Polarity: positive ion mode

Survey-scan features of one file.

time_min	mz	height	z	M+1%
0.36	311.984	4.3e3	-	-
0.36	362.006	4.3e3	-	-
0.36	452.000	3.9e3	-	-
0.36	442.008	3.5e3	-	-
0.36	291.133	3.5e3	-	-
0.36	388.031	3.2e3	-	-
0.36	195.004	2.9e3	-	-
0.36	496.934	2.9e3	-	-
0.36	458.016	2.7e3	-	-
0.36	313.031	2.6e3	-	-
0.36	420.018	2.5e3	-	-
0.36	142.948	2.5e3	-	-
0.36	326.014	2.4e3	-	-
0.36	288.041	2.3e3	-	-
0.36	324.048	9.3e3	-	-
0.36	257.007	8.6e3	-	-
0.36	102.055	5.7e3	-	-
0.36	489.122	5.2e3	-	-
0.36	512.108	5.1e3	-	-
0.36	159.078	4.9e3	-	-
0.36	298.996	4.2e3	-	-
0.36	511.100	4.1e3	-	-
0.36	360.029	3.4e3	-	-
0.36	340.022	3.1e3	-	-
0.36	221.187	2.6e3	-	-
0.36	276.157	2.4e3	-	-
0.36	266.057	2.3e3	-	-
0.37	114.067	1.1e4	-	-
0.37	485.068	4.7e3	-	-
0.37	97.028	2.3e3	-	-
0.37	136.048	4.7e3	-	-
0.37	171.150	4.4e3	-	-
0.37	332.096	4.4e3	-	-
0.37	281.020	3.0e3	-	-
0.37	479.055	2.5e3	-	-
0.37	186.078	2.3e3	-	-
0.37	154.059	2.1e3	-	-
0.38	332.100	4.3e3	-	-
0.38	227.223	4.1e3	-	-
0.38	138.055	4.0e3	-	-
0.38	283.985	3.8e3	-	-
0.38	274.093	3.3e3	-	-
0.38	335.097	3.1e3	-	-
0.38	466.137	2.3e3	-	-
0.38	568.188	2.2e3	-	-
0.38	317.197	2.0e3	-	-
0.38	244.082	8.1e3	-	-
0.38	264.121	7.9e3	-	-
0.38	102.092	6.6e3	-	-
0.38	247.202	4.4e3	-	-
0.38	705.190	4.2e3	1	32
0.38	369.252	4.0e3	1	34
0.38	228.978	3.7e3	-	-
0.38	329.198	2.9e3	-	-
0.38	406.139	2.8e3	-	-
0.38	657.243	2.7e3	1	36
0.38	177.007	2.4e3	-	-
0.38	641.105	2.1e3	-	-
0.39	851.273	1.1e4	-	-
0.39	450.161	5.7e3	-	-
0.39	345.215	5.2e3	-	-
0.39	517.265	3.9e3	-	-
0.39	360.226	3.9e3	-	-
0.39	272.173	3.8e3	-	-
0.39	374.216	3.8e3	-	-
0.39	363.190	2.9e3	-	-
0.39	343.213	2.7e3	-	-
0.39	867.246	2.5e3	-	-
0.39	318.216	2.3e3	-	-
0.39	375.221	2.3e3	-	-
0.39	620.698	2.1e3	2	50
0.40	188.129	1.2e4	1	23
0.40	247.044	1.1e4	-	-
0.40	277.103	9.7e3	-	-
0.40	229.121	7.9e3	-	-
0.40	361.189	7.0e3	-	-
0.40	125.070	6.2e3	-	-
0.40	112.051	6.0e3	-	-
0.40	153.058	5.8e3	-	-
0.40	135.030	5.7e3	-	-
0.40	346.042	5.7e3	-	-
0.40	136.061	4.4e3	-	-
0.40	428.290	4.3e3	-	-
0.40	299.087	4.2e3	-	-
0.40	348.071	4.2e3	-	-
0.40	187.109	4.1e3	-	-
0.40	176.125	3.9e3	-	-
0.40	228.081	3.8e3	-	-
0.40	166.086	3.7e3	-	-
0.40	238.165	3.5e3	-	-
0.40	515.149	2.2e3	2	42
0.40	309.180	2.2e3	-	-
0.40	182.058	2.0e3	-	-
0.40	192.159	6.9e3	-	-
0.40	405.212	6.7e3	-	-
0.40	172.134	4.1e3	-	-
0.40	186.111	3.2e3	-	-
0.40	256.889	2.2e3	-	-
0.40	234.908	2.1e3	-	-
0.41	193.931	5.9e3	-	-
0.41	223.965	5.1e3	-	-
0.41	192.031	4.0e3	-	-
0.41	275.933	3.6e3	-	-
0.41	209.985	2.5e3	-	-
0.41	145.050	5.8e3	-	-
0.41	161.981	4.4e3	-	-
0.41	131.930	4.0e3	-	-
0.41	207.986	3.6e3	-	-
0.41	179.991	3.5e3	-	-
0.41	254.011	2.7e3	-	-
0.41	147.113	2.0e3	-	-
0.42	172.957	5.8e3	-	-
0.42	174.954	2.3e3	-	-
0.42	204.998	6.3e3	-	-
0.42	202.038	4.2e3	-	-
0.42	139.531	2.6e3	-	-
0.42	130.526	2.3e3	-	-
0.42	115.958	2.2e3	-	-
0.43	265.026	7.3e3	-	-
0.43	245.917	2.2e3	-	-
0.43	112.007	3.0e3	-	-
0.44	156.042	4.7e3	2	10
0.44	176.555	2.1e3	-	-
0.44	111.010	2.1e3	-	-
0.45	218.983	7.2e3	-	-
0.45	307.913	2.6e3	-	-
0.46	223.011	2.7e3	-	-
0.46	233.915	2.5e3	-	-
0.46	216.089	2.5e3	-	-
0.47	266.892	3.0e3	-	-
0.47	279.924	2.2e3	-	-
0.47	232.016	3.5e3	-	-
0.47	261.911	2.3e3	-	-
0.48	169.048	3.3e3	-	-
0.49	263.928	2.8e3	-	-
0.49	123.040	6.4e3	-	-
0.49	255.945	5.5e3	-	-
0.49	162.008	4.2e3	-	-
0.49	236.995	3.7e3	-	-
0.49	325.926	3.0e3	-	-
0.49	261.908	2.3e3	-	-
0.49	239.969	1.9e3	-	-
0.50	159.027	7.0e3	-	-
0.50	112.978	3.6e3	-	-
0.51	290.948	3.5e3	-	-
0.51	357.080	2.5e3	-	-
0.51	257.979	5.2e3	-	-
0.51	255.003	4.5e3	-	-
0.51	146.029	4.3e3	-	-
0.51	145.000	3.3e3	-	-
0.51	173.000	3.0e3	-	-
0.51	289.930	2.3e3	-	-
0.52	159.969	1.2e4	-	-
0.52	203.038	1.2e4	-	-
0.52	190.012	1.1e4	-	-
0.52	135.030	4.5e3	-	-
0.52	192.033	2.6e3	-	-
0.52	171.994	2.5e3	-	-
0.52	165.048	2.5e3	-	-
0.52	88.023	1.0e4	-	-
0.52	151.035	7.0e3	-	-
0.52	100.112	6.2e3	-	-
0.52	280.097	6.0e3	-	-
0.52	230.892	2.1e3	-	-
0.53	202.038	6.3e3	-	-
0.53	258.946	5.8e3	-	-
0.53	125.070	4.7e3	-	-
0.53	169.045	3.8e3	-	-
0.53	182.985	3.7e3	-	-
0.53	160.133	3.4e3	-	-
0.53	108.536	3.4e3	-	-
0.53	434.119	4.2e3	2	32
0.53	317.980	3.8e3	-	-
0.54	515.145	6.8e3	2	39
0.54	186.113	5.8e3	-	-
0.54	196.984	4.1e3	-	-
0.54	266.073	1.1e4	-	-
0.54	113.034	1.1e4	-	-
0.54	112.050	8.0e3	-	-
0.54	361.182	6.5e3	-	-
0.54	596.168	4.6e3	2	49
0.54	327.067	4.3e3	-	-
0.54	324.058	3.3e3	-	-
0.54	346.035	3.3e3	-	-
0.54	216.086	2.6e3	-	-
0.54	286.137	2.5e3	-	-
0.54	259.137	2.4e3	-	-
0.55	154.990	9.1e3	-	-
0.55	248.062	6.4e3	-	-
0.55	192.160	4.3e3	-	-
0.55	231.082	4.2e3	1	24
0.55	191.978	3.3e3	-	-
0.55	248.939	2.9e3	-	-
0.55	482.919	2.6e3	-	-
0.55	211.039	2.3e3	-	-
0.55	159.521	2.1e3	-	-
0.55	94.515	2.0e3	-	-
0.55	201.007	1.2e4	-	-
0.55	226.961	1.1e4	-	-
0.55	110.974	1.1e4	-	-
